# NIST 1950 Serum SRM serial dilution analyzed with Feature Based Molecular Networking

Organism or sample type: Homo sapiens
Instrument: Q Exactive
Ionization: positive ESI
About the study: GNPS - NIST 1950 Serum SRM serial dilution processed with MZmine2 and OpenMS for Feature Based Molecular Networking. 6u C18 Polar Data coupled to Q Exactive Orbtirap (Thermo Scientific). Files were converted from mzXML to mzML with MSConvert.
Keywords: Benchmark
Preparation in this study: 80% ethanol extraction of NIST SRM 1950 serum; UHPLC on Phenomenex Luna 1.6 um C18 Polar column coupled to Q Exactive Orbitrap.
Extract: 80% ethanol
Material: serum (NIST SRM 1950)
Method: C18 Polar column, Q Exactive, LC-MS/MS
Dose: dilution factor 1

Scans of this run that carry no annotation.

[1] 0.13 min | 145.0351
56.9652 4
84.9597 100
85.9631 2
97.0075 6
102.9702 33
120.9807 23
121.9661 12
122.0192 61
138.9911 4

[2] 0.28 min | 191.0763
62.9821 13
80.9480 100
82.9450 6
84.0810 5
85.0842 5
131.0896 4
134.0188 30
173.0298 65
174.0138 5
191.0764 87

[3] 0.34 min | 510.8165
80.9480 8
82.9451 3
96.9218 67
98.9190 22
160.0347 9
162.0502 100
163.0541 5
164.0289 6
212.9744 3
214.0062 4
220.0668 6
271.9649 6
277.9671 7
335.9261 4

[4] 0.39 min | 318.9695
80.9480 100
82.9450 17
132.9871 6
135.0028 37
138.9064 21
150.0139 5
150.9770 8
154.9691 3
191.0400 3
194.0225 10
203.0525 91
204.0562 3
212.9721 3

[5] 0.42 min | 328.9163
80.9480 100
82.9452 2
96.9218 5
135.0028 6
203.0524 5
212.9993 15
234.9814 38
270.9582 4
292.9396 3

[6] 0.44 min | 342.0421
80.9479 9
82.9448 3
96.9217 5
98.9189 3
132.9871 2
135.0029 24
162.0506 3
164.9206 2
174.0138 36
191.0404 11
191.0768 4
212.9995 24
226.0451 100
227.0491 6

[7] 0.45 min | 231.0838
70.0654 1
80.9479 21
100.0754 1
118.0866 3
128.9505 1
135.0030 1
142.0865 1
143.0899 1
146.9612 1
174.0137 20
231.0838 100

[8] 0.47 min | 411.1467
80.9480 28
82.9451 4
135.0029 10
150.0137 4
174.0137 28
176.0658 88
177.0707 13
191.0404 2
203.0522 52
204.0626 3
212.9728 3
226.0452 75
227.0481 10
231.0838 100
231.9731 10
232.0873 4
233.0506 8
234.9812 3
242.0177 2
248.0271 2

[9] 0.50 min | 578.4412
80.9480 12
164.9208 9
176.0657 84
191.0405 23
192.0396 8
226.0452 100
227.0474 9

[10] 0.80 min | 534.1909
56.9652 4
118.9270 4
178.0538 14
196.0658 6
222.0437 55
240.0545 35
283.0561 4
369.1126 100
370.1151 7
383.3953 4
387.1199 7
495.8120 4

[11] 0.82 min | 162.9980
80.9451 13
84.9597 24
98.9555 4
102.9701 8
103.0387 3
115.9699 3
116.9660 55
116.9971 3
117.0544 3
120.0443 7
120.9809 6
122.0575 3
135.0077 4
138.9861 3
139.9821 100
140.0299 3
140.9821 8

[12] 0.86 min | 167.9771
84.9598 39
102.9702 13
104.0575 4
120.0807 23
120.9808 9
121.0841 100
122.0876 7
132.0525 3
143.9968 3

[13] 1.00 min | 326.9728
224.0004 43
239.9953 19
252.1116 3
303.9564 100
304.9579 5
321.9668 15

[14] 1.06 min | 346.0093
70.0654 7
90.9475 4
97.0758 4
98.8917 3
99.0918 4
112.0994 100
113.1027 4
116.9508 3
130.9667 5
132.9462 3
138.1054 3
139.8474 3
144.9291 3
148.9767 3
157.0065 5
158.0129 4
162.0091 6
172.0294 17
174.0084 5
176.0245 3
202.0026 4
217.0274 19
229.9987 8
243.0069 6
258.0298 6
261.0178 5
302.0185 56

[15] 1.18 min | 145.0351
56.9652 4
84.9598 100
85.0283 2
85.9632 2
97.0076 6
100.1121 13
102.9702 32
120.9808 25
121.9663 6
122.0192 63
138.9914 4

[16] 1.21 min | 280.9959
84.9595 3
90.9765 2
130.0495 3
132.9578 2
174.9683 3
180.0637 13
253.0018 25
271.0120 100
272.0152 3
280.9960 3

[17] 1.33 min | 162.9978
80.9452 12
84.9597 27
98.9553 5
102.9701 7
116.9660 54
116.9972 3
117.0545 3
120.9807 5
135.0074 3
138.9862 4
139.9820 100
140.0300 3
140.9823 6
143.9968 3

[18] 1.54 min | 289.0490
52.9062 3
84.9598 21
90.9764 19
180.1369 5
192.0330 8
192.9104 7
210.9218 16
217.0654 22
220.9060 9
227.0596 4
235.0760 7
237.9077 6
248.9000 31
261.0546 100
262.0586 5
266.9116 24
279.0653 47

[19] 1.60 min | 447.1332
174.0224 2
188.0706 8
192.0330 7
206.0489 4
215.0480 2
217.0649 13
235.0748 8
243.0435 6
261.0544 100
262.0572 5
279.0647 46
316.0593 8
402.1140 8
430.1087 10
447.1344 14

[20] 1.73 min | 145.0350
56.9652 4
84.9597 100
85.9630 2
97.0075 7
99.0440 3
102.9702 33
118.0649 7
120.9807 24
121.9660 9
122.0191 75
138.9914 3

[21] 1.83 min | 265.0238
57.0524 6
84.9597 31
85.8761 7
102.9541 6
102.9701 8
237.9075 8
247.9939 7
255.0394 100
265.0238 12

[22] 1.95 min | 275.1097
50.0694 4
54.0245 5
84.9599 5
139.9824 7
228.9600 8
232.9278 14
250.9375 13
275.1098 100

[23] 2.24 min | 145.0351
56.9652 6
84.9597 100
85.9631 3
97.0074 6
102.9702 33
120.9807 24
121.9659 9
122.0191 71
138.9912 3

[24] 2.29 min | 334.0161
70.9541 5
178.0173 23
180.0337 8
196.0275 13
198.0426 9
206.0125 10
224.0228 100
242.0335 28
287.9837 82
293.0592 7
305.9944 43

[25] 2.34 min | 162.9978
80.9451 13
84.9598 21
98.9553 5
99.0442 3
102.9702 8
115.9697 3
116.9661 55
117.0543 3
117.9659 3
120.9808 7
138.9861 4
139.9821 100
140.0296 4
140.9819 7

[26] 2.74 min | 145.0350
56.9652 5
84.9597 100
85.9629 2
97.0075 7
102.9701 33
120.9807 21
121.9660 10
122.0191 70
138.9912 3
145.0351 2

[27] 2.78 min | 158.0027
55.9348 39
70.9421 3
70.9582 3
72.9373 9
73.9451 2
78.9971 5
88.9524 3
88.9683 7
90.9475 13
97.0075 42
105.9348 2
106.9918 30
107.9504 7
108.9583 3
111.9683 18
114.9713 3
115.9640 2
123.9452 2
125.0024 100
125.9607 12
128.9506 38
129.9788 12
135.9454 20
146.9612 39
153.9559 18

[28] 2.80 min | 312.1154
84.9593 7
192.9111 13
210.9200 8
220.9046 8
226.0324 12
248.8999 26
266.9114 15
269.0739 30
288.9268 10
312.1155 100

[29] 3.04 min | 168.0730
56.9653 4
84.9598 100
85.9632 2
102.9702 33
116.9661 4
120.9807 22
138.9917 3
139.9821 3
143.9967 8
145.0572 2

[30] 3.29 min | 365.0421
162.0043 5
191.0005 6
220.8281 6
232.0410 6
234.0208 100
274.0397 65
275.0436 32
293.0573 26
307.0381 36

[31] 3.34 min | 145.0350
56.9652 3
62.9293 3
84.9597 88
97.0075 10
102.9701 28
120.9807 21
121.9660 23
122.0191 100
138.9907 2
145.0354 2

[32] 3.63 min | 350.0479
163.0066 3
181.0169 32
183.0325 3
184.0044 3
199.0275 92
200.0314 3
201.0434 6
217.0382 16
244.9782 9
262.9891 90
280.9995 100
282.0026 3
286.0049 19
299.0101 6
304.0152 16

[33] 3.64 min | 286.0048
86.0963 2
163.0067 5
181.0170 34
183.0323 8
184.0042 8
199.0276 100
200.0315 4
201.0435 7
217.0381 21
222.0211 5
222.0424 2
244.9785 6
262.9891 66
280.9995 62
282.0031 5
286.0049 7

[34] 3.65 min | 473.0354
94.8769 4
146.1854 5
181.0172 17
199.0278 39
213.2261 4
244.9779 10
262.9892 100
280.9998 57
285.1222 5
333.8966 4
335.0233 7
353.0365 58
371.0476 9
391.9295 5

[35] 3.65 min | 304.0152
90.9969 5
136.8842 5
181.0181 22
199.0274 100
217.0385 10
226.0896 5
233.0007 5
253.8806 8
262.9890 82
263.9937 5
280.9998 79
286.0066 11
304.0153 7

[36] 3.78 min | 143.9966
56.9652 11
62.9294 2
70.0127 4
79.0180 47
84.9597 100
88.0231 48
97.0075 5
97.0283 4
102.9701 34
120.0235 8
120.9807 24
121.9660 10
122.0191 40
138.9913 2
143.9967 3

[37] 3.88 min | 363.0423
84.9594 6
180.0447 6
198.0555 6
208.0391 24
226.0497 15
231.9951 3
278.0114 2
289.0968 2
317.0358 11
335.0476 33
336.0511 3
344.0538 5
353.0590 100
354.0623 6
363.0431 54

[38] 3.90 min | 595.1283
72.9985 3
82.0436 6
96.9091 4
237.1104 6
293.3048 5
317.0461 100
335.0488 24
344.0553 8
353.0590 21
371.0699 17
384.0717 4
465.0845 8
485.3000 9
486.0137 4
500.2000 4

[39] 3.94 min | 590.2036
124.1120 7
146.0938 4
168.1018 21
190.0836 64
191.0871 3
301.0720 11
312.1196 100
313.1225 8

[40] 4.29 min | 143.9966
55.0547 3
56.9652 17
62.9294 3
70.0128 7
79.0180 82
81.0146 3
84.9597 100
88.0231 74
97.0076 5
97.0283 5
97.1011 3
102.9702 31
120.0236 10
120.9808 21
121.9661 15
122.0192 42
138.9915 3
143.9968 3
